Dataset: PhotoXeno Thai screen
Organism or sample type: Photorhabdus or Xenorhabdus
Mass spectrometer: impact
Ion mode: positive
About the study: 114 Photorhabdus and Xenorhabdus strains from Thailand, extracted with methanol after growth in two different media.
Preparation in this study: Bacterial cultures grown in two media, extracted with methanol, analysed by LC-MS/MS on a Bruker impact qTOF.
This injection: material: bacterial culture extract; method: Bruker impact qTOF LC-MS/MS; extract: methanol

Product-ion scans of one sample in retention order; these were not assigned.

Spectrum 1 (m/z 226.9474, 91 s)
strong	158.963
medium	108.986, 139.055
weak	121.104, 183.094, 96.045, 180.100, 110.057, 146.120, 224.119, 183.116, 120.078, 164.119, 121.087

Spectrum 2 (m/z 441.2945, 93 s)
strong	441.297, 236.033
medium	171.003, 226.952, 158.966
weak	315.157, 238.031, 303.097, 237.038, 142.085, 328.157, 175.032, 304.019, 210.052

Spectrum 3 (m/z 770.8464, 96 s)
strong	226.952, 430.915, 158.964, 362.928
medium	236.032, 175.034, 294.940, 291.978, 311.009, 498.908, 249.059, 245.124, 304.017, 449.936

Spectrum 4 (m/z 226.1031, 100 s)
strong	107.048, 120.080
medium	148.075, 163.075, 161.107, 103.053, 121.083, 180.103
weak	135.081, 108.052, 210.077, 181.098, 121.063, 106.064

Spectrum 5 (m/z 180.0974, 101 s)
strong	122.095, 101.002, 120.080
medium	124.038, 117.068, 97.966, 147.091
weak	123.100, 121.079, 148.110, 133.076, 115.054, 139.122, 102.998

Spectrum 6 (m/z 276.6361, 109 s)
strong	220.088, 192.094, 191.085, 203.085
medium	202.078, 205.100, 204.094
weak	190.078, 120.079, 155.059, 235.113, 115.053, 189.069, 219.079

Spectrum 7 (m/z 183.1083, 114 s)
strong	122.096, 120.080
medium	103.053, 124.039, 123.099
weak	105.069, 131.049, 97.967, 121.082, 122.059, 147.091, 105.055, 118.065, 107.071

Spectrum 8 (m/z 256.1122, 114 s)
strong	102.929, 98.059, 124.074, 108.080, 134.957, 103.054, 165.055, 182.079, 124.037, 134.059, 120.080, 211.145, 136.075, 134.027

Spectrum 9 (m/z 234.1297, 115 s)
strong	192.102, 160.076, 132.080
medium	176.071, 109.064, 190.086, 177.079, 165.091, 175.061, 117.058, 130.064, 98.023, 138.091
weak	162.055

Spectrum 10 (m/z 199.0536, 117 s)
strong	154.073, 98.059, 124.111, 100.075
medium	153.067, 105.069, 197.129, 169.135, 189.076, 97.968, 116.975, 109.076, 112.007, 123.091

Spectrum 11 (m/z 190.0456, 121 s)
strong	144.044, 116.049, 162.055
medium	145.048
weak	163.087, 164.108, 117.052, 163.060, 118.063, 115.054, 130.065, 107.049, 135.042, 135.090

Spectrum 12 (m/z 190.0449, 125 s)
strong	144.044, 116.049, 162.055
weak	145.047, 163.087, 163.059, 117.053, 164.106, 97.967, 107.048, 129.044

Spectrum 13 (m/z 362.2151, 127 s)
strong	131.049
medium	112.086, 292.167, 220.089, 198.091, 275.140, 274.154, 110.058
weak	188.107, 129.102, 169.133, 205.101, 132.052, 192.094

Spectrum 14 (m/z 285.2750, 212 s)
strong	151.075, 221.091, 192.091, 193.094, 220.088, 164.107, 191.085, 203.082
medium	204.090, 134.027, 130.064, 147.079, 116.069, 211.143

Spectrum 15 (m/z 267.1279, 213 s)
strong	107.048, 110.070, 134.027
medium	120.080, 112.037, 108.050, 95.058, 131.048
weak	111.075, 121.072, 196.094, 112.086, 151.087, 116.067

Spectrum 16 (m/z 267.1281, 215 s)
strong	134.027, 110.070, 267.131, 196.094, 107.048, 112.037
medium	129.069, 120.079, 128.070, 192.094, 95.059, 191.085, 105.070, 97.968

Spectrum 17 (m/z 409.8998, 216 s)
strong	404.227, 406.220, 349.677, 171.149, 375.877, 406.722, 199.145, 350.179, 376.210
medium	409.902, 227.104, 404.896, 133.059, 407.222

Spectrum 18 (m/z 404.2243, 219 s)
strong	349.677, 385.256, 362.205, 350.180, 375.876
medium	156.101, 244.164, 371.218, 376.208, 367.246, 325.223, 386.258, 157.096, 362.710

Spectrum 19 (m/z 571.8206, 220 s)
strong	245.113, 569.293, 212.104
medium	325.188, 570.296, 183.150, 211.144, 157.064, 563.311, 246.116, 456.210, 325.136, 414.059, 359.155

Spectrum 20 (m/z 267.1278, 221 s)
strong	110.071, 196.094, 267.131, 120.079, 95.059, 112.037
medium	103.054, 138.065, 107.048, 191.085, 130.063, 111.073, 149.106, 129.102

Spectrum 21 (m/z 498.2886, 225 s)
strong	252.182, 169.097, 141.101, 257.099, 427.254
medium	368.659, 330.203, 498.294, 193.133, 211.144, 183.149, 217.118, 156.102, 126.055

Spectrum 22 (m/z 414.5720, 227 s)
strong	408.898, 409.235, 156.101, 293.191, 287.150, 149.022, 412.200, 412.257, 293.133, 157.097, 399.273, 128.106
medium	155.082, 245.148

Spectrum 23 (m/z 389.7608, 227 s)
strong	223.144, 179.154
medium	387.243, 224.148, 375.141, 110.095
weak	245.113, 347.243, 368.248, 128.107, 136.974, 387.742, 180.157, 104.052

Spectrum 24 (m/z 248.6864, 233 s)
strong	193.134, 128.106, 164.094
medium	163.087, 135.091, 136.062
weak	111.091, 132.102, 165.102, 120.080, 149.072, 177.102, 107.049, 99.090

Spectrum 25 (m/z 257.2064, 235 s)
strong	114.091, 162.038
medium	132.043, 104.048, 130.064, 120.080, 190.032, 122.058, 128.106, 142.086, 189.138
weak	129.106, 115.091, 136.020

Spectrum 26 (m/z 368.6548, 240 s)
strong	196.094
medium	181.084, 197.098, 129.101, 128.105
weak	156.100, 116.069, 212.061, 197.129, 138.090, 132.101, 143.039, 110.068, 131.048

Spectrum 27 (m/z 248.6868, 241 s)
strong	128.106, 132.101, 120.080
medium	107.047, 174.112, 189.139
weak	156.104, 235.143, 98.058, 148.075, 129.107, 111.091, 99.090, 110.071

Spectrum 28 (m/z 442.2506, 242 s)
strong	385.712, 305.095, 442.254, 323.106, 386.214
medium	265.065, 162.022, 224.073, 211.144, 306.098, 116.015, 131.128, 202.068, 426.114

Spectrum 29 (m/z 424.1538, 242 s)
strong	128.106, 136.042, 156.102, 134.026
medium	264.123, 389.171, 126.102, 341.149, 120.081, 116.070
weak	129.109, 198.092, 380.160, 263.137

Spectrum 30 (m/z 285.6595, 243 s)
strong	221.091, 193.096, 192.090, 107.047, 204.088, 173.070, 120.080
medium	220.087, 123.092, 129.101, 191.084, 110.071, 118.064, 116.017

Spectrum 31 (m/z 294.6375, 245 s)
strong	120.080, 131.049, 129.069, 173.060
medium	201.055, 103.054, 129.101, 115.053, 107.048
weak	134.025, 121.084, 201.123, 163.088, 166.088

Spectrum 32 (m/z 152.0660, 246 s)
strong	120.044, 137.047
medium	121.047
weak	138.050, 152.070, 103.053, 134.059, 120.079, 106.064, 96.043

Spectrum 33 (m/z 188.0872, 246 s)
strong	107.048, 120.081, 164.107, 163.087, 106.065
medium	97.968, 128.938, 128.070, 100.076, 144.112, 115.053, 132.044, 146.059, 111.041

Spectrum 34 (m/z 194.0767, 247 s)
strong	107.048, 120.080
medium	106.064, 148.075
weak	108.052, 121.083, 119.073, 107.070, 149.107, 149.080, 134.060, 105.044

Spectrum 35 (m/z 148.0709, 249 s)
strong	120.043, 137.047
medium	120.080, 103.054, 107.048, 115.053, 133.029, 129.067, 106.064, 136.063
weak	145.074, 107.072, 108.014, 116.045

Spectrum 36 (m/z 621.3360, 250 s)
strong	612.826, 590.831, 613.327, 591.332, 621.339
medium	613.827, 591.832, 227.139
weak	582.318, 614.328, 604.312, 582.819, 439.751, 592.335

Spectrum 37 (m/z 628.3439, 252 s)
strong	597.839, 619.834, 598.339, 620.333, 628.347
medium	620.834, 598.839
weak	589.326, 621.334, 227.139, 599.339, 589.826, 298.176, 611.321

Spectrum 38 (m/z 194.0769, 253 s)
strong	107.048, 120.080
medium	148.075, 106.064
weak	108.052, 121.083, 119.072, 107.069, 105.057, 149.079, 134.059

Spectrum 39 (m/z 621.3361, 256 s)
strong	619.307, 274.140, 612.841, 613.327
medium	591.327, 590.833, 373.094, 245.127, 199.107, 613.827, 217.134, 417.215, 621.339, 435.095

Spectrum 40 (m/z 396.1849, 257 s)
strong	211.144, 286.176, 183.149, 393.211, 290.150, 131.049, 175.097, 150.067, 176.081, 129.102, 396.190, 96.054, 120.080, 134.027

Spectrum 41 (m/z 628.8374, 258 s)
strong	620.330, 619.834, 598.335, 597.839, 620.829, 628.842, 598.835
medium	621.330, 599.336, 227.139
weak	589.325, 589.822, 621.835, 599.836

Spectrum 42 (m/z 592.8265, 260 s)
strong	584.317, 562.321, 562.821, 584.819, 592.827
medium	585.316, 134.027, 590.320, 553.807, 211.144, 217.120, 591.317, 554.311, 128.071

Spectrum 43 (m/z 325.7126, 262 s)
strong	226.155, 129.102, 269.174, 169.133, 116.069
medium	197.128, 104.051, 244.165, 227.158
weak	150.058, 146.062, 130.104, 133.031, 98.058

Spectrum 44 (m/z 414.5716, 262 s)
strong	133.085, 379.245, 197.129, 177.113
medium	314.208, 379.747, 372.236, 169.133, 325.716, 211.144, 296.194, 155.081, 214.120
weak	127.086

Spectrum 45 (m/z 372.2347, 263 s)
strong	372.237, 279.198
weak	279.699, 188.071, 159.092, 126.102, 205.097, 230.164, 256.212, 342.714, 284.209, 301.235, 363.725, 112.086

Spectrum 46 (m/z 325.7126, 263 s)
strong	226.155, 129.102, 269.173, 169.134
medium	116.070, 197.129, 104.052, 244.166, 227.158, 150.057
weak	130.105, 146.062, 170.137, 98.059

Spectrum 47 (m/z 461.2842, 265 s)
strong	177.102, 156.101, 403.234, 128.106
medium	461.287, 445.259, 104.052, 227.139, 107.048, 248.139
weak	189.102, 404.236, 178.105, 99.091

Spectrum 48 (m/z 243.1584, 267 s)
strong	239.150, 136.112, 195.160
medium	204.113, 178.134, 137.115, 240.153, 130.065, 161.107, 153.138, 188.071, 196.164
weak	159.091, 170.060

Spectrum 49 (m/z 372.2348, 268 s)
strong	372.238, 279.198
weak	279.700, 188.071, 159.091, 126.102, 223.157, 205.097, 225.171, 270.192, 112.086, 242.198, 342.714, 287.219

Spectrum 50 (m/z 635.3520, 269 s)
strong	604.847, 626.842, 605.347, 627.342, 635.355
medium	605.848, 627.843, 596.333
weak	241.155, 628.344, 596.835, 606.348, 618.330, 590.849

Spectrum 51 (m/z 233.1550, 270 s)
strong	132.101, 231.170, 185.165
medium	129.103, 120.081, 220.145, 133.105, 147.067, 136.110, 159.093, 226.154
weak	189.136, 151.039, 128.060

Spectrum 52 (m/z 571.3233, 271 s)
strong	540.819, 562.812, 563.312, 541.318
medium	569.449, 571.329, 563.811, 372.239, 541.814, 526.821, 298.177, 227.139, 372.740, 170.081

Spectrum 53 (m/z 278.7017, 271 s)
strong	220.088
medium	131.048, 192.093, 235.112, 221.092, 120.080, 205.101, 203.086
weak	204.091, 191.085, 103.054, 193.097, 231.079, 190.077

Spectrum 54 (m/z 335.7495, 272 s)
strong	136.061
medium	188.070, 148.061, 114.091, 120.081, 213.161, 129.101, 333.190, 142.086, 97.029, 159.093, 110.070, 204.124, 105.071

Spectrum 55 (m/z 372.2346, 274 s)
strong	372.238, 279.198
weak	279.699, 188.071, 159.092, 363.725, 342.714, 112.086, 225.171, 214.144, 205.097, 223.157, 270.193, 364.227

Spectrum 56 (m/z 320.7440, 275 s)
strong	114.091, 315.250, 142.086, 213.160, 185.165
medium	202.166, 298.222, 316.252
weak	143.089, 185.137, 115.093, 128.106, 320.748, 131.128

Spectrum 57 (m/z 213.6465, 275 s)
strong	211.144
medium	154.073, 98.059, 114.091, 183.150, 138.127, 120.081, 173.060, 201.058, 121.082
weak	167.153, 195.148, 184.155, 100.075

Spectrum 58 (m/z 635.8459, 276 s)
strong	627.336, 626.842, 605.343, 379.246, 627.839, 604.848, 605.845, 635.851, 372.238, 379.748
medium	628.338, 606.344, 596.829, 596.340

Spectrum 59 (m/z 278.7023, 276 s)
strong	220.088, 192.093, 188.071
medium	115.085, 126.102, 159.092, 120.080, 112.086, 130.064, 235.111, 205.101, 203.085, 256.213, 221.092

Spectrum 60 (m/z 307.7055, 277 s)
strong	114.091, 142.086, 171.149, 188.071, 237.833
medium	188.176, 159.091, 130.065, 301.260, 188.151, 213.160, 253.166, 263.202, 112.087
